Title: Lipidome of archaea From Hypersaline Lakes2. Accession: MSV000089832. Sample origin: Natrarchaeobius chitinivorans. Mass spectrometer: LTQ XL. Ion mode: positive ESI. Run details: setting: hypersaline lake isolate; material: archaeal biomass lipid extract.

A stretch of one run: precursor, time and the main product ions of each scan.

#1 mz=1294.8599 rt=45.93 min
major: 1285.854 1229.270 1228.500. moderate: 1259.425 1229.905 1172.853 1172.193 1049.945 879.605 624.558 553.560. minor: 1293.211 1292.589 1287.303 1277.096 1275.585 1261.939 1258.715 1214.806 1195.907 1179.803 1167.201 1162.837 1116.796 1110.761 1109.977 1067.645 1054.600 1051.803 1014.120 982.740 881.650 772.591 770.686 695.500 693.734.

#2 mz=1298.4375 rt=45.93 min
major: 1290.151 1289.187. moderate: 1291.101. minor: 1232.137 1229.770.

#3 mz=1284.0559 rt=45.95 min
major: 1281.761 1272.765 1214.842. moderate: 1274.947 1274.030 1248.287 1211.730 1208.952 1071.777 1070.818 1054.850 1010.029 915.151 913.568 860.279 785.494 466.262 359.333. minor: 1268.073 1263.885 1222.283 1190.864 1148.798 1133.395 1091.950 1027.446 841.712 559.659 283.220.

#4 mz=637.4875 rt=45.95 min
major: 629.175 628.216 503.111. moderate: 585.022. minor: 630.130 621.487 620.557 619.613 607.173 606.123 583.960 504.027 495.162 494.144 450.116 421.795 420.920 399.865 398.841 385.392 383.331 377.732 376.766 355.986 354.845 341.307 333.961 317.709 309.312 295.872 273.883 265.190 251.723 221.230 177.200.

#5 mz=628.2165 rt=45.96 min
major: 503.060. moderate: 606.090 584.098 494.341 229.804 221.193 177.137. minor: 608.540 603.500 585.165 574.783 562.777 508.534 506.545 504.138 481.064 472.415 459.053 443.184 399.792 398.726 397.783 383.335 376.906 371.126 361.773 355.945 355.032 353.338 326.300 316.660 309.078 265.313 250.796 228.988.

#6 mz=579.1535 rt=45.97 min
major: 481.059 327.893. moderate: 557.209 535.254 472.379 393.859 371.746 349.933 329.196 305.792 295.849 265.300 243.256 221.090 177.184 133.172. minor: 570.523 565.593 564.354 549.303 520.569 504.675 496.710 482.044 473.086 459.035 441.167 435.294 415.780 408.134 397.286 372.413 353.155 317.772 309.321 274.335.

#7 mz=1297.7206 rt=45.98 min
major: 1290.259 1289.233. minor: 1232.679 1230.045 1229.182 1172.965.

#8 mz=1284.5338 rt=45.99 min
major: 1282.105 1265.906 1209.936 1209.243. moderate: 1275.552 1197.314 1137.125 1063.632 586.529. minor: 1278.385 1267.159 1265.150 1249.239 1235.852 1219.450 1217.210 1212.580 1177.073 1153.423 1143.516 1135.812 1122.030 1112.441 1069.165 1012.733 994.583 972.354 913.719 901.877 855.752 841.719 837.571 559.428 468.016 345.149 342.340.

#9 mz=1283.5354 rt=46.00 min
major: 1280.989 1263.742. moderate: 1281.993 1241.282 1225.477 1223.101 1222.352 635.623 406.155. minor: 1267.080 1245.078 1235.992 1149.859 1139.501 1100.726 1070.012 995.753 978.239 858.699 697.764 606.846 535.637 486.523 466.165 407.465 336.065 285.148.

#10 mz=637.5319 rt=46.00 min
major: 628.793 628.008 503.114. moderate: 629.648. minor: 621.033 620.184 619.264 608.406 607.224 606.384 585.246 584.227 574.945 503.980 494.113 464.819 427.951 421.856 420.893 405.812 399.660 398.668 385.452 378.129 377.122 356.063 355.020 317.655 309.210 295.906 265.199 252.290 229.897 221.227 177.110 133.169.

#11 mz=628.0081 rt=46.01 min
major: 503.003. moderate: 606.026 584.206 398.756 376.849 354.935 353.264 273.769 265.158 251.753 221.164 177.230 133.136. minor: 606.831 584.957 550.509 503.990 485.431 480.890 464.918 462.542 450.219 443.072 421.432 420.491 397.034 383.301 377.975 355.837 341.402 339.409 333.892 332.936 317.844 309.287 239.212.

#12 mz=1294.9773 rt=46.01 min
major: 1229.060 1228.244. moderate: 1287.512 1286.617 1285.816 1276.556 1229.863 1172.897 879.579 695.467 624.567 553.523. minor: 1293.402 1278.038 1270.500 1265.920 1251.003 1246.605 1245.858 1231.985 1196.031 1180.484 1173.756 1163.198 1116.696 1101.955 1079.840 1051.274 1050.611 1049.679 1001.995 880.672 864.471 808.776 697.632 625.706.
